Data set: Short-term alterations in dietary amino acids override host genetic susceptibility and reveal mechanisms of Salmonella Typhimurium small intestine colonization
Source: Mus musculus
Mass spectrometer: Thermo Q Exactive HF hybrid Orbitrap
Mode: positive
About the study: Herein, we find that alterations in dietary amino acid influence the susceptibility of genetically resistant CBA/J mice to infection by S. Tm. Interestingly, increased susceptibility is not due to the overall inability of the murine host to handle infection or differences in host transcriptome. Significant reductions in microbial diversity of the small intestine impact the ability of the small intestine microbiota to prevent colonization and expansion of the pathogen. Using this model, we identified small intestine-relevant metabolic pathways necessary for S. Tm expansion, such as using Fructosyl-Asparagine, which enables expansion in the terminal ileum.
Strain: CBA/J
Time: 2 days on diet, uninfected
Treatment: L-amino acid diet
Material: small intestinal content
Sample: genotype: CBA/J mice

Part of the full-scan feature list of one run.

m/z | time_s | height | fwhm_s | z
120.0807 | 292 | 6.2e7 | 2 | -
191.0895 | 292 | 5.9e6 | 6 | 1
227.0791 | 293 | 4.6e6 | 5 | -
128.1309 | 293 | 6.2e6 | 1 | -
120.0807 | 294 | 8.0e7 | 3 | 1
121.0841 | 294 | 7.0e6 | 7 | 1
103.0543 | 294 | 6.6e6 | 6 | 1
166.0863 | 294 | 1.7e8 | 7 | 1
167.0896 | 294 | 1.7e7 | 6 | 1
128.1310 | 295 | 6.8e6 | 1 | 1
217.1548 | 295 | 7.5e6 | 5 | 1
174.1366 | 295 | 2.2e7 | 5 | 1
120.0807 | 295 | 7.5e7 | 3 | 1
132.1020 | 296 | 7.7e6 | 1 | -
120.0808 | 297 | 4.8e7 | 1 | -
86.0969 | 297 | 3.9e6 | 1 | -
132.1019 | 298 | 2.7e7 | 1 | -
86.0969 | 298 | 1.1e7 | 1 | 1
132.1019 | 299 | 9.3e7 | 1 | 1
86.0968 | 299 | 2.0e7 | 1 | 1
146.1176 | 299 | 4.5e6 | 3 | 1
86.0969 | 299 | 2.4e7 | 1 | 1
86.0969 | 300 | 3.2e7 | 1 | 1
86.0969 | 300 | 3.2e7 | 1 | 1
120.0808 | 300 | 1.3e7 | 2 | -
86.0968 | 301 | 4.0e7 | 1 | -
86.0969 | 301 | 4.4e7 | 1 | 1
132.1019 | 301 | 1.8e8 | 1 | 1
132.1019 | 302 | 1.9e8 | 1 | 1
86.0968 | 302 | 4.9e7 | 2 | 1
86.0968 | 303 | 4.4e7 | 3 | -
86.0969 | 305 | 2.8e7 | 1 | -
86.0969 | 306 | 1.6e7 | 1 | -
132.1019 | 306 | 5.9e7 | 2 | 1
86.0968 | 307 | 1.5e7 | 2 | -
86.0969 | 307 | 7.8e6 | 1 | -
611.2668 | 311 | 1.2e7 | 6 | 1
229.1548 | 313 | 3.9e6 | 3 | -
229.1548 | 314 | 3.8e6 | 3 | -
86.0969 | 316 | 5.7e6 | 2 | -
132.1019 | 316 | 1.7e7 | 2 | -
86.0968 | 317 | 1.0e7 | 2 | -
132.1019 | 317 | 5.2e7 | 2 | -
86.0968 | 317 | 1.3e7 | 1 | -
86.0969 | 317 | 1.7e7 | 1 | -
86.0968 | 318 | 3.0e7 | 2 | -
215.1391 | 319 | 7.4e6 | 2 | -
133.1052 | 319 | 5.9e6 | 2 | -
229.1547 | 319 | 4.1e6 | 7 | 1
86.0968 | 319 | 3.6e7 | 1 | -
215.1391 | 319 | 8.2e6 | 3 | -
132.1018 | 320 | 8.7e7 | 3 | 1
86.0968 | 320 | 3.5e7 | 2 | 1
132.1019 | 320 | 8.5e7 | 2 | 1
86.0968 | 320 | 3.5e7 | 4 | 1
513.2993 | 321 | 4.6e6 | 5 | 1
284.0988 | 321 | 3.7e6 | 5 | -
86.0969 | 321 | 2.9e7 | 1 | -
203.1391 | 322 | 8.5e6 | 4 | 1
86.0969 | 324 | 8.3e6 | 2 | -
132.1019 | 326 | 4.6e6 | 1 | -
122.9245 | 328 | 3.6e6 | 1 | -
122.9245 | 329 | 9.2e6 | 2 | -
118.0862 | 331 | 1.1e7 | 1 | -
122.9245 | 331 | 1.1e7 | 2 | -
290.8472 | 331 | 6.2e6 | 5 | 1
206.8860 | 331 | 3.7e6 | 2 | 1
156.0421 | 332 | 1.5e7 | 1 | -
118.0861 | 332 | 3.3e7 | 1 | -
122.9244 | 332 | 9.4e6 | 2 | -
156.0421 | 333 | 3.8e7 | 1 | -
150.0584 | 333 | 3.8e6 | 1 | -
119.0895 | 333 | 7.0e6 | 2 | -
158.0403 | 333 | 3.9e6 | 1 | -
156.0421 | 335 | 6.4e7 | 4 | 1
118.0860 | 335 | 3.6e8 | 3 | -
150.0584 | 336 | 2.3e7 | 3 | 1
133.0318 | 336 | 6.3e6 | 4 | 1
273.1209 | 336 | 6.2e6 | 4 | 1
118.0861 | 337 | 3.7e8 | 3 | 1
118.0861 | 340 | 9.5e7 | 2 | -
189.1234 | 342 | 5.3e6 | 2 | -
162.1125 | 343 | 7.1e6 | 1 | -
172.1724 | 343 | 6.8e6 | 1 | -
189.1234 | 344 | 1.1e7 | 2 | 1
614.2855 | 344 | 1.0e7 | 7 | -
497.1335 | 344 | 4.3e6 | 4 | 1
170.1628 | 345 | 4.4e6 | 3 | -
261.1445 | 345 | 4.0e6 | 4 | 1
171.1689 | 345 | 4.5e8 | 4 | 1
162.1125 | 345 | 6.9e7 | 4 | 1
613.2822 | 345 | 3.3e7 | 8 | -
165.1314 | 345 | 9.3e6 | 4 | -
153.1584 | 347 | 5.9e6 | 2 | -
74.0964 | 347 | 3.8e6 | 4 | 1
172.1723 | 348 | 8.7e6 | 1 | -
153.1584 | 349 | 8.2e6 | 2 | 1
74.0964 | 349 | 3.8e6 | 2 | -
118.0862 | 350 | 3.8e6 | 3 | -
153.1585 | 350 | 7.7e6 | 4 | -
265.1118 | 350 | 7.5e6 | 6 | 1
74.0964 | 351 | 3.8e6 | 1 | -
74.0964 | 351 | 3.8e6 | 6 | -
695.3784 | 356 | 1.1e7 | 6 | 1
118.0862 | 356 | 5.1e6 | 1 | -
118.0862 | 357 | 8.3e6 | 1 | -
182.0813 | 357 | 4.8e6 | 1 | 1
72.0808 | 358 | 9.2e6 | 2 | -
126.1365 | 359 | 4.0e6 | 2 | -
72.0808 | 361 | 1.4e7 | 1 | -
182.0813 | 361 | 5.4e7 | 3 | -
171.1691 | 361 | 9.0e6 | 4 | 1
126.1365 | 361 | 6.9e6 | 2 | -
72.0808 | 362 | 1.8e7 | 2 | -
136.0758 | 362 | 1.0e7 | 6 | 1
126.1365 | 362 | 8.1e6 | 2 | -
182.0813 | 362 | 5.9e7 | 4 | 1
165.0548 | 362 | 1.1e7 | 3 | 1
118.0862 | 363 | 5.5e7 | 2 | -
123.0440 | 363 | 3.8e6 | 4 | 1
126.1365 | 363 | 9.5e6 | 2 | 1
72.0808 | 364 | 1.9e7 | 2 | 1
118.0862 | 364 | 5.5e7 | 4 | 1
72.0808 | 364 | 1.8e7 | 2 | -
126.1365 | 364 | 9.9e6 | 4 | -
328.1390 | 365 | 3.8e7 | 6 | 1
367.1500 | 365 | 2.4e7 | 7 | 1
695.3784 | 365 | 1.1e7 | 6 | 1
310.1285 | 365 | 5.9e6 | 6 | 1
72.0808 | 366 | 1.3e7 | 1 | -
72.0808 | 366 | 1.2e7 | 2 | -
116.0706 | 366 | 4.9e6 | 1 | 1
116.0706 | 367 | 1.3e7 | 2 | 1
350.1210 | 368 | 7.3e6 | 2 | 1
72.0808 | 368 | 4.8e6 | 2 | -
389.1319 | 368 | 3.7e6 | 2 | 1
172.1723 | 368 | 4.6e6 | 2 | -
116.0706 | 369 | 3.4e7 | 2 | -
162.1126 | 369 | 9.0e6 | 2 | -
187.1078 | 369 | 2.3e7 | 2 | -
171.1690 | 370 | 7.5e7 | 6 | 1
162.1125 | 370 | 1.1e7 | 4 | -
172.1724 | 370 | 4.9e6 | 4 | 1
187.1078 | 371 | 2.3e7 | 3 | 1
90.9770 | 371 | 3.8e6 | 1 | -
116.0705 | 371 | 4.8e7 | 1 | -
90.9770 | 371 | 6.8e6 | 1 | -
116.0705 | 372 | 4.9e7 | 2 | 1
160.0346 | 373 | 8.1e6 | 1 | 1
126.0219 | 373 | 4.7e6 | 2 | -
116.0706 | 373 | 4.1e7 | 3 | 1
160.0346 | 373 | 8.8e6 | 2 | 1
430.9138 | 374 | 4.0e6 | 5 | 1
226.9515 | 374 | 2.4e7 | 5 | 1
362.9262 | 374 | 4.5e6 | 5 | 1
90.9770 | 374 | 1.3e7 | 1 | -
126.0220 | 374 | 1.1e7 | 2 | -
158.9642 | 374 | 5.7e6 | 5 | 1
169.9859 | 375 | 8.6e6 | 5 | 1
126.0220 | 376 | 1.8e7 | 3 | -
90.9770 | 376 | 9.7e6 | 2 | -
148.0040 | 376 | 4.4e6 | 5 | -
126.0220 | 377 | 1.8e7 | 3 | 1
126.0220 | 380 | 1.0e7 | 2 | -
294.1546 | 383 | 7.8e6 | 2 | -
203.0526 | 384 | 6.6e6 | 1 | -
389.1317 | 385 | 5.3e6 | 8 | 1
203.0526 | 386 | 1.6e7 | 1 | -
350.1209 | 386 | 2.7e7 | 9 | 1
417.2454 | 387 | 4.5e6 | 5 | 1
203.0526 | 388 | 3.0e7 | 2 | 1
367.1499 | 388 | 2.6e7 | 7 | 1
310.1284 | 389 | 2.1e7 | 8 | 1
328.1389 | 389 | 1.2e8 | 8 | 1
203.0526 | 389 | 2.6e7 | 2 | 1
153.1585 | 391 | 4.8e6 | 4 | -
203.0527 | 397 | 1.8e7 | 2 | -
294.1545 | 399 | 1.8e8 | 9 | 1
276.1442 | 399 | 4.2e7 | 9 | 1
203.0526 | 400 | 2.9e7 | 3 | 1
173.0922 | 400 | 1.1e7 | 3 | 1
203.0526 | 401 | 2.6e7 | 2 | 1
316.1367 | 403 | 1.3e7 | 22 | 1
425.1918 | 405 | 7.8e6 | 5 | 1
187.1079 | 405 | 4.7e6 | 4 | 1
346.0911 | 407 | 6.0e6 | 7 | 1
387.2965 | 407 | 9.6e6 | 4 | 1
261.1446 | 408 | 1.0e7 | 7 | 1
201.9839 | 409 | 1.6e7 | 2 | -
74.0964 | 410 | 3.8e6 | 24 | -
201.9839 | 410 | 2.2e7 | 1 | 1
201.9839 | 411 | 2.4e7 | 3 | 1
74.0964 | 413 | 3.7e6 | 1 | -
312.1110 | 414 | 1.7e7 | 9 | -
74.0964 | 415 | 4.1e6 | 4 | -
295.1289 | 416 | 6.1e6 | 5 | 1
132.0768 | 417 | 7.7e6 | 1 | -
132.0767 | 419 | 7.8e7 | 2 | -
132.0767 | 420 | 2.0e8 | 2 | 1
132.0767 | 421 | 2.2e8 | 2 | -
292.2018 | 422 | 9.0e6 | 6 | 1
132.0766 | 422 | 2.5e8 | 1 | -
132.0766 | 423 | 2.5e8 | 3 | 1
263.1461 | 423 | 2.5e7 | 5 | 1
133.0800 | 423 | 1.1e7 | 6 | 1
90.0553 | 423 | 5.6e6 | 1 | -
90.0553 | 424 | 1.1e7 | 1 | -
90.0552 | 425 | 1.5e7 | 1 | -
132.0767 | 425 | 1.9e8 | 2 | -
90.0552 | 426 | 2.7e7 | 1 | -
90.0552 | 426 | 4.1e7 | 1 | -
534.8059 | 427 | 8.9e6 | 5 | 1
133.0801 | 427 | 4.5e6 | 1 | -
203.1026 | 428 | 2.5e7 | 5 | 1
535.3074 | 428 | 4.9e6 | 5 | -
90.0553 | 428 | 5.1e7 | 3 | 1
185.0921 | 428 | 4.3e6 | 3 | 1
312.1109 | 429 | 1.8e7 | 12 | 1
90.0553 | 430 | 3.8e7 | 2 | -
198.0874 | 433 | 4.1e6 | 4 | -
640.4389 | 434 | 3.7e6 | 5 | -
302.1209 | 439 | 7.2e6 | 24 | 1
247.1288 | 441 | 8.0e6 | 5 | 1
120.0655 | 443 | 4.4e6 | 1 | -
262.1285 | 444 | 3.0e7 | 25 | -
281.1422 | 444 | 1.3e7 | 26 | -
263.1318 | 444 | 3.7e6 | 25 | -
120.0655 | 445 | 1.8e7 | 3 | -
269.1607 | 445 | 6.5e6 | 5 | 1
280.1389 | 445 | 1.1e8 | 26 | -
292.2018 | 446 | 3.6e6 | 5 | 1
120.0655 | 447 | 1.7e7 | 1 | 1
498.3398 | 449 | 8.6e6 | 7 | 1
278.1234 | 451 | 1.1e8 | 30 | -
260.1129 | 452 | 1.9e7 | 30 | -
279.1267 | 453 | 1.4e7 | 30 | -
74.0964 | 456 | 4.1e6 | 15 | -
300.1053 | 461 | 5.5e6 | 27 | -
74.0964 | 463 | 4.2e6 | 6 | -
359.2400 | 464 | 1.3e7 | 5 | 1
147.0765 | 468 | 9.3e6 | 1 | -
130.0499 | 468 | 8.2e6 | 1 | -
148.0605 | 468 | 1.8e7 | 1 | -
74.0964 | 468 | 3.9e6 | 4 | -
147.0765 | 469 | 2.2e7 | 1 | -
84.0448 | 469 | 7.9e6 | 1 | 1
166.0533 | 469 | 8.1e6 | 5 | 1
84.0448 | 470 | 1.8e7 | 1 | 1
130.0499 | 470 | 6.8e7 | 1 | 1
148.0604 | 470 | 1.8e8 | 1 | -
147.0765 | 470 | 6.1e7 | 1 | 1
84.0449 | 471 | 2.8e7 | 1 | 1
84.0448 | 471 | 3.2e7 | 2 | 1
147.0765 | 471 | 6.7e7 | 1 | 1
148.0604 | 472 | 3.4e8 | 1 | 1
130.0499 | 472 | 1.3e8 | 1 | -
84.0448 | 472 | 5.0e7 | 2 | 1
102.0550 | 472 | 1.5e7 | 1 | -
147.0765 | 472 | 7.0e7 | 2 | 1
148.0604 | 473 | 3.8e8 | 2 | 1
131.0532 | 473 | 7.5e6 | 1 | 1
130.0499 | 473 | 1.4e8 | 5 | 1
84.0448 | 474 | 5.0e7 | 3 | -
131.0533 | 474 | 7.0e6 | 1 | 1
131.0532 | 474 | 6.1e6 | 1 | -
148.0604 | 476 | 2.8e8 | 2 | 1
131.0533 | 476 | 5.3e6 | 2 | -
106.0499 | 476 | 8.6e6 | 2 | -
288.2029 | 476 | 4.4e6 | 5 | 1
106.0499 | 478 | 1.1e7 | 2 | 1
148.0605 | 479 | 4.7e7 | 2 | -
106.0499 | 479 | 9.4e6 | 3 | -
258.1101 | 480 | 1.3e8 | 6 | 1
133.0608 | 481 | 7.1e6 | 2 | -
133.0608 | 483 | 1.2e7 | 4 | 1
322.1873 | 484 | 5.2e6 | 5 | 1
260.1969 | 484 | 5.3e6 | 5 | 1
361.1828 | 485 | 9.3e6 | 5 | 1
74.0964 | 485 | 4.0e6 | 35 | -
112.0868 | 487 | 5.2e6 | 6 | -
398.2399 | 488 | 5.1e6 | 6 | 2
288.2030 | 491 | 9.0e6 | 5 | 1
176.1031 | 491 | 9.5e6 | 5 | -
159.0765 | 491 | 5.3e6 | 5 | 1
437.2507 | 492 | 6.4e6 | 9 | -
255.1452 | 492 | 5.0e6 | 2 | 1
180.0867 | 494 | 4.1e6 | 1 | -
180.0867 | 495 | 1.3e7 | 1 | -
162.0761 | 495 | 9.0e6 | 2 | -
331.2338 | 497 | 9.7e6 | 4 | 1
294.1812 | 497 | 9.0e6 | 4 | 1
219.0976 | 498 | 4.5e6 | 5 | 1
180.0867 | 498 | 2.9e7 | 4 | 1
162.0761 | 498 | 1.6e7 | 4 | 1
359.2400 | 499 | 5.4e6 | 4 | 1
532.2878 | 499 | 4.4e6 | 4 | -
612.8564 | 499 | 5.6e6 | 5 | 2
288.2029 | 502 | 1.3e7 | 5 | 1
260.1969 | 504 | 5.6e6 | 3 | 1
234.0973 | 504 | 6.8e6 | 11 | -
134.0448 | 505 | 8.4e6 | 1 | -
134.0448 | 506 | 2.8e7 | 1 | -
360.1498 | 506 | 8.5e6 | 6 | 1
134.0447 | 507 | 8.2e7 | 1 | -
218.1136 | 507 | 3.9e6 | 5 | 1
88.0397 | 508 | 1.6e7 | 2 | -
116.0341 | 508 | 1.0e7 | 2 | -
476.1609 | 508 | 1.0e7 | 5 | 1
282.1182 | 509 | 1.2e8 | 10 | 1
264.1077 | 509 | 2.9e7 | 9 | -
252.1078 | 509 | 1.9e7 | 16 | 1
234.0973 | 509 | 1.6e7 | 11 | 1
116.0341 | 509 | 1.2e7 | 2 | 1
74.0236 | 509 | 7.1e6 | 5 | 1
135.0480 | 509 | 6.7e6 | 1 | 1
248.1241 | 509 | 4.5e6 | 5 | 1
134.0447 | 510 | 1.5e8 | 5 | 1
88.0397 | 510 | 1.9e7 | 3 | 1
116.0342 | 511 | 1.0e7 | 2 | -
400.2400 | 511 | 5.6e6 | 5 | 3
134.0448 | 512 | 9.4e7 | 2 | -
599.8564 | 512 | 2.1e7 | 5 | 2
260.1969 | 513 | 8.7e6 | 5 | -
220.0816 | 515 | 6.1e6 | 9 | -
74.0964 | 516 | 3.9e6 | 38 | -
439.2244 | 516 | 3.7e6 | 5 | 2
797.6873 | 518 | 5.0e6 | 5 | 3
220.0817 | 519 | 7.2e6 | 4 | -
134.0448 | 521 | 7.3e6 | 2 | -
220.0817 | 523 | 8.5e6 | 3 | -
338.1822 | 523 | 4.5e6 | 5 | 1
246.1813 | 524 | 4.3e6 | 5 | 1
175.1442 | 526 | 9.1e6 | 5 | 1
277.1030 | 528 | 7.6e7 | 5 | 1
255.1452 | 528 | 3.6e6 | 5 | 1
220.0817 | 529 | 1.1e7 | 7 | -
328.1060 | 529 | 8.3e6 | 17 | 1
308.0910 | 530 | 1.1e7 | 5 | 1
274.1873 | 531 | 7.5e6 | 6 | 1
189.1598 | 531 | 7.2e6 | 5 | 1
292.1027 | 532 | 7.2e6 | 21 | -
360.1499 | 532 | 7.1e6 | 6 | 1
293.1343 | 533 | 5.7e6 | 5 | 1
388.2553 | 533 | 4.1e6 | 5 | 1
275.1349 | 535 | 3.9e6 | 5 | 1
342.1394 | 540 | 2.1e7 | 5 | 1
246.1813 | 541 | 7.3e6 | 5 | 1
488.7278 | 541 | 6.6e6 | 6 | 2
220.0816 | 543 | 1.5e7 | 17 | 1
238.0922 | 544 | 5.8e6 | 30 | 1
310.1131 | 545 | 7.8e7 | 20 | 1
268.1026 | 545 | 3.5e7 | 25 | -
292.1026 | 545 | 1.2e7 | 11 | 1
440.1762 | 546 | 4.3e6 | 13 | 1
269.1060 | 546 | 3.8e6 | 24 | 1
156.0768 | 546 | 1.2e7 | 1 | -
250.0921 | 547 | 1.6e7 | 24 | 1
227.1139 | 548 | 1.1e7 | 4 | 1
347.2288 | 548 | 6.0e6 | 4 | 1
110.0712 | 549 | 8.7e6 | 1 | 1
418.2659 | 549 | 8.2e6 | 3 | 1
365.1554 | 549 | 3.8e6 | 4 | 1
156.0768 | 549 | 6.4e7 | 4 | 1
110.0713 | 549 | 9.2e6 | 2 | 1
175.1189 | 552 | 2.7e8 | 3 | 1
176.1223 | 553 | 1.8e7 | 6 | 1
349.2304 | 553 | 8.9e6 | 4 | 1
176.1161 | 553 | 4.2e6 | 2 | 1
156.0768 | 557 | 1.4e7 | 2 | -
272.2023 | 557 | 7.9e6 | 5 | 2
176.1226 | 557 | 5.1e6 | 1 | -
235.0925 | 560 | 5.1e6 | 4 | 1
323.1448 | 561 | 8.0e6 | 4 | 1
147.1128 | 562 | 3.9e7 | 1 | -
130.0863 | 562 | 1.7e7 | 1 | -
435.2399 | 563 | 4.3e6 | 6 | -
84.0812 | 563 | 1.2e7 | 1 | -
147.1128 | 565 | 1.2e8 | 2 | 1
130.0863 | 565 | 5.4e7 | 3 | 1
84.0812 | 565 | 1.4e7 | 4 | 1
130.0863 | 566 | 5.5e7 | 2 | 1
147.1128 | 566 | 1.2e8 | 3 | -
422.7572 | 568 | 4.1e6 | 6 | 1
130.0863 | 568 | 3.0e7 | 2 | -
246.1562 | 570 | 8.4e6 | 3 | -
227.1140 | 572 | 6.4e6 | 5 | 1
246.1562 | 573 | 2.4e7 | 5 | 1
406.1458 | 576 | 4.7e6 | 5 | 1
296.0978 | 577 | 1.0e7 | 12 | 1
278.0872 | 578 | 4.6e6 | 13 | 1
289.1871 | 579 | 3.9e6 | 5 | 1
333.2133 | 580 | 4.2e6 | 5 | 1
218.1501 | 583 | 2.1e7 | 4 | 1
276.1667 | 584 | 1.1e7 | 5 | 1
232.1405 | 587 | 2.3e7 | 5 | 1
304.1616 | 589 | 4.7e6 | 5 | 1
248.1605 | 593 | 4.5e6 | 5 | 1
320.2180 | 595 | 3.7e6 | 5 | 1
318.1296 | 596 | 3.5e7 | 16 | -
204.1344 | 597 | 9.3e6 | 5 | 1
